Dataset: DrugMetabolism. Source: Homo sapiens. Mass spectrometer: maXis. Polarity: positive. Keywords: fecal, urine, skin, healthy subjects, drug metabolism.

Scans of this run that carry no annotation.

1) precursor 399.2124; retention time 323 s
399.210 100
171.135 13
115.969 13
258.097 12
100.077 12
243.072 12
175.154 11
305.255 11
245.072 10
378.141 10
311.344 10
265.218 9
191.142 9
381.302 9

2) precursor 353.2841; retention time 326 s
331.305 100
313.291 86
332.303 52
349.182 35
314.298 35
129.074 33
309.322 31
101.040 29
123.121 29
337.312 29
187.006 27
295.293 27
177.009 27
234.084 27

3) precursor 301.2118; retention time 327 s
301.210 100
258.250 21
259.257 8
299.129 7
187.172 7
123.119 7
259.235 7
299.182 7
256.115 6
284.185 5
111.119 5
276.254 4
163.047 4
239.232 4

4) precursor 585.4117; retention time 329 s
361.231 100
585.412 85
362.235 20
299.144 5
583.401 5
305.169 4
339.261 3
297.125 3
565.388 3
330.178 2
327.230 2
529.392 2
583.266 2
547.297 2

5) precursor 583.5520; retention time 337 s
583.550 100
276.160 45
580.422 43
580.506 30
338.272 29
562.508 29
299.134 28
448.232 28
300.142 27
235.222 25
468.320 25
567.395 25
515.282 24
545.469 24

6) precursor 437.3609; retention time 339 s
437.360 100
391.380 27
435.299 12
435.333 11
107.971 11
419.397 11
195.141 10
392.357 10
337.171 9
391.324 9
141.126 9
420.918 9
199.094 8
435.259 8

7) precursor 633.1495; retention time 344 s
633.151 100
374.106 7
357.063 6
371.098 5
372.104 4
355.070 3
373.100 3
631.461 2
223.057 2
300.067 2
356.072 2
286.004 2
359.061 2
299.063 2

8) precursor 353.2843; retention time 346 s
353.284 100
75.029 7
351.124 5
349.314 4
207.067 4
89.042 4
323.096 4
351.263 4
337.986 3
102.008 3
193.121 3
313.283 3
331.315 2
161.129 2

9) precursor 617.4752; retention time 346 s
617.475 100
337.236 10
615.460 8
339.250 7
329.243 2
540.008 2
330.247 2
338.239 2
315.132 1
335.220 1
299.139 1
340.252 1
336.222 1
316.137 1

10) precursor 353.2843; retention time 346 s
332.304 100
331.304 82
313.300 65
351.192 56
101.045 50
285.270 45
77.007 44
137.073 42
251.273 41
137.054 36
283.096 36
95.012 33
297.196 33
145.105 32

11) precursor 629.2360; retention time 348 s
331.103 100
629.233 42
343.105 36
332.108 12
283.119 5
344.101 5
627.455 5
429.094 5
339.256 5
395.174 4
181.091 4
594.437 4
626.318 4
333.124 4

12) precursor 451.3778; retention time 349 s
451.379 100
449.369 12
166.124 10
205.193 9
435.367 6
254.108 5
167.042 5
431.318 5
349.196 5
391.269 5
279.223 4
97.104 4
250.890 4
436.416 4

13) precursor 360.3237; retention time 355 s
360.318 100
242.852 13
292.877 11
313.327 11
118.974 9
314.350 9
257.088 8
281.150 8
276.329 6
213.157 5

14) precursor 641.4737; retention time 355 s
641.473 100
361.239 52
639.457 39
362.235 18
639.414 16
638.632 11
263.239 11
248.184 10
140.068 10
359.215 9
360.216 9
638.432 9
639.658 8
254.098 8

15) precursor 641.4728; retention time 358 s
641.471 100
361.233 79
362.234 15
639.449 14
326.115 6
139.016 6
607.860 6
437.192 6
176.078 5
359.221 5
639.504 5
82.944 5
216.928 5
607.495 5

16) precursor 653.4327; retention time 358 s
391.197 100
653.427 41
392.200 34
393.188 34
373.187 29
170.995 25
394.197 22
374.189 14
389.181 13
139.115 13
511.383 13
584.465 13
240.108 11
271.241 11

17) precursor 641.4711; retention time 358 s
641.472 100
361.233 36
639.460 22
362.234 12
330.167 7
361.160 6
571.688 5
197.011 5
229.197 5
285.052 5
407.953 5
285.792 5
80.951 5
638.452 5

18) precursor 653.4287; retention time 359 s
391.200 100
653.426 47
393.199 18
389.182 14
371.175 13
171.004 12
211.070 12
392.207 10
201.083 9
325.162 9
175.033 9
187.028 9
393.233 9
421.037 9

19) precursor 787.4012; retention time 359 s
619.491 100
620.503 26
621.502 16
647.575 12
669.409 10
617.471 9
663.452 8
339.250 7
332.115 6
783.491 6
176.972 6
250.226 6
302.806 6
477.298 6

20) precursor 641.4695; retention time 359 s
641.470 100
361.234 32
639.458 25
362.236 15
359.212 12
604.539 11
535.536 9
283.264 9
207.089 8
367.298 8
639.666 8
489.282 8
639.556 8
341.119 8

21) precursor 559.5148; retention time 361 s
559.513 100
557.441 13
381.294 4
279.249 4
523.381 4
284.811 3
391.315 3
254.976 3
493.969 3
191.002 3
454.298 3
207.949 2
501.215 2
286.803 2

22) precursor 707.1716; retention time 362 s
707.170 100
356.060 5
361.020 4
641.466 4
285.004 4
371.103 3
378.725 3
367.929 3
431.096 3
224.061 3
419.146 3
299.057 3
355.068 3
287.005 2

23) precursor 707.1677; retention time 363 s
707.168 100
431.085 5
357.069 4
355.070 4
447.128 3
448.119 3
374.101 2
358.065 2
373.114 2
371.105 2
641.494 2
372.100 2
445.124 2
138.051 2

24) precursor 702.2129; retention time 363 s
371.103 100
355.072 75
372.107 32
445.121 29
223.064 27
299.062 26
429.091 23
357.070 22
297.081 19
356.069 19
225.040 19
430.094 17
281.054 17
446.129 17

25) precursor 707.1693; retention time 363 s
707.170 100
223.061 4
357.068 4
373.103 3
374.100 3
355.068 3
301.066 2
356.065 2
431.079 2
705.208 2
298.079 2
384.994 2
448.120 2
372.112 2

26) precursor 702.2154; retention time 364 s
429.086 100
355.066 98
445.116 90
371.102 89
372.101 80
223.062 72
297.080 46
299.065 44
663.450 35
359.029 35
356.068 31
341.033 31
559.515 31
342.020 27

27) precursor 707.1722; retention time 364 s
707.171 100
224.064 6
470.705 5
615.402 5
373.114 5
642.470 5
287.006 5
306.885 4
299.092 4
593.502 4
531.423 4
358.992 4
240.095 4
644.452 4

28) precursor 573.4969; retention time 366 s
573.501 100
559.483 17
571.435 16
213.073 15
560.508 14
151.122 12
560.477 11
282.246 11
195.141 10
149.138 10
149.101 10
205.022 10
320.138 10
377.315 10

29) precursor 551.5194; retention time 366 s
551.516 100
295.279 61
296.261 54
334.805 45
282.275 44
159.042 39
317.063 38
379.283 38
189.110 35
406.267 35
280.268 34
252.857 32
385.231 32
298.266 31

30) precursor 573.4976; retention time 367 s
573.496 100
405.376 11
435.389 7
123.017 7
287.211 7
509.289 7
400.731 7
123.119 7
555.427 6
438.197 6
296.241 6
515.309 6
240.985 5
185.132 5

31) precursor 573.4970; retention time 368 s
573.489 100
275.114 16
223.091 13
571.373 13
263.237 12
495.992 12
287.786 12
356.654 11
121.067 11
239.233 11
333.798 11
400.736 11
225.115 10
403.293 10

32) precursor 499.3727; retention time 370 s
499.376 100
497.787 15
326.785 13
158.966 12
330.937 12
222.869 11
483.355 11
317.007 11
404.998 11
359.081 10
229.979 10
464.433 10
165.932 9
189.109 9

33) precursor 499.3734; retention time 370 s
499.373 100
284.813 14
216.913 10
476.408 10
184.882 9
444.432 9
497.385 8
252.913 8
461.430 8
196.991 8
158.963 7
192.903 7
430.789 7
80.949 7

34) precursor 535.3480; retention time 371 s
282.280 100
299.306 75
281.295 43
283.283 14
300.313 7
82.948 5
533.477 5
499.369 3
80.950 3
282.088 3
251.138 3
282.218 3
505.843 2
216.926 2

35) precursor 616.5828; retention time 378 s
616.577 100
539.993 89
331.954 51
291.935 41
80.951 33
477.986 30
464.394 26
284.928 23
311.058 23
140.069 23
247.929 23
330.297 22
560.060 22
178.898 21

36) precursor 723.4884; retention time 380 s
685.435 100
686.441 39
664.461 17
663.454 13
607.397 8
608.397 8
687.447 7
551.331 7
495.269 5
703.438 3
439.223 3
496.268 3
538.359 3
687.727 2

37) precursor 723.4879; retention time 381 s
685.436 100
686.440 32
663.452 16
664.460 11
551.329 10
607.387 9
495.268 7
608.390 4
552.332 3
687.440 3
665.444 2

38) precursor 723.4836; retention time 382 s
685.437 100
686.445 25
663.457 22
551.333 10
607.385 7
687.444 7
664.452 7
495.260 5
552.343 4
608.394 3
439.208 2
383.147 2
665.443 2
685.547 2

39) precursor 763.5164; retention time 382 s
101.073 100
469.311 15
148.935 13
135.002 13
437.195 12
707.165 12
761.551 12
598.454 11
99.094 11
763.524 11
530.791 10
255.056 10
253.139 9
381.246 9

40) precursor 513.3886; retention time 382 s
513.390 100
444.830 11
283.831 9
493.443 9
510.354 9
262.892 8
214.884 8
482.901 8
191.903 7
206.896 7
259.142 7
290.821 7
208.990 6
272.011 6

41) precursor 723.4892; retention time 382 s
685.437 100
686.440 39
663.454 25
664.454 12
607.389 8
551.331 6
687.441 4
608.392 4
495.259 3
552.336 3
665.456 3

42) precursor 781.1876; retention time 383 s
781.191 100
301.062 10
663.454 7
374.109 7
355.081 6
357.070 6
464.970 5
225.064 5
359.028 5
356.064 5
697.302 4
265.023 4
145.015 4
212.025 4

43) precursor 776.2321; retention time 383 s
355.068 100
371.099 67
445.125 48
281.052 47
149.049 31
372.106 25
297.082 24
299.063 21
357.073 19
113.071 18
429.097 17
356.076 16
267.001 14
225.047 13

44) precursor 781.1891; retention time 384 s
781.188 100
373.101 10
372.103 9
371.106 9
355.070 8
356.068 7
357.068 7
301.059 6
374.097 5
300.060 4
504.110 4
445.115 4
503.120 4
431.080 3

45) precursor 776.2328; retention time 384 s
355.071 100
371.105 74
445.120 48
299.059 46
372.100 40
223.067 32
357.075 30
429.092 25
281.052 23
267.000 22
285.008 19
356.079 17
446.118 17
430.099 16

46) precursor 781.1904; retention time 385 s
781.189 100
372.104 9
299.063 5
445.115 4
355.075 4
373.094 3
447.125 3
356.065 3
663.450 3
149.044 3
300.061 3
430.090 3
446.117 3
357.064 3

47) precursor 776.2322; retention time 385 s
355.074 100
371.101 86
356.070 32
299.064 32
445.126 31
359.030 29
297.083 24
430.095 24
357.065 23
341.022 22
429.088 22
285.005 21
223.065 19
503.105 19

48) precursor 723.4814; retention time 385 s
685.437 100
686.443 29
663.459 26
495.270 13
664.454 9
607.390 7
551.328 6
608.407 5
439.209 5
703.453 4
669.693 4
383.137 4
552.337 3
687.432 3

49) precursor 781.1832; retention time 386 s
781.192 100
357.059 10
372.103 9
299.078 9
504.110 8
375.096 8
663.425 8
754.364 7
596.020 6
371.104 6
777.465 6
598.858 6
369.999 5
376.110 5

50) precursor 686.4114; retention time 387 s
682.211 100
446.791 97
620.545 87
319.958 84
603.991 84
660.852 84
220.104 82
484.983 82
401.266 79
462.390 79
522.341 79
528.797 79
351.138 76
563.028 76

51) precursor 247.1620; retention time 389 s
124.088 100
90.980 8
204.135 7
165.118 5
80.950 5
186.895 4
118.967 3

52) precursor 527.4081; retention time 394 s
527.401 100
190.900 16
525.435 12
525.410 10
174.943 9
467.986 7
488.388 7
489.347 7
524.593 7
382.094 7
206.918 6
292.114 6
525.490 6
357.950 5

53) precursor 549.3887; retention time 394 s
549.385 100
243.022 25
298.344 21
492.888 21
190.904 18
546.402 17
129.988 16
286.813 14
360.173 14
546.328 13
183.930 13
378.752 12
426.819 12
530.267 12

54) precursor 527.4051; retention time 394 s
527.407 100
525.426 17
190.900 14
383.338 14
276.943 13
135.015 13
237.030 12
398.954 12
223.883 11
355.072 11
337.156 10
503.746 10
180.984 10
172.932 9

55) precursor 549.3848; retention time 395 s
549.384 100
535.424 24
398.960 20
244.845 19
266.986 19
374.923 19
482.369 19
511.828 18
397.790 18
80.948 17
399.070 17
265.018 15
175.041 14
281.289 14

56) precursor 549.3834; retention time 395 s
549.383 100
300.077 32
404.914 30
234.010 29
547.357 28
82.944 27
136.053 27
216.907 26
378.733 26
547.462 26
199.090 24
233.981 23
332.901 23
363.359 22

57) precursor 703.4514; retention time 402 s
703.453 100
206.892 25
542.000 18
247.859 14
614.961 14
226.949 13
526.322 13
286.992 13
452.787 13
502.834 12
218.085 12
322.796 12
591.069 12
448.731 12

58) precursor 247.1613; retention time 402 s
124.088 100
148.087 21
80.950 10
189.110 8
125.088 7
221.930 6
165.106 4

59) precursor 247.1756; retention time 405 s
124.088 100
80.950 17
125.090 14
206.138 11
148.086 10
163.965 6
165.114 4

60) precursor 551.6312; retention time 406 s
551.631 100
298.350 25
323.258 25
80.953 17
294.979 16
482.281 16
129.985 15
187.995 15
437.736 13
443.142 13
421.207 13
455.987 13
373.165 12
549.421 12
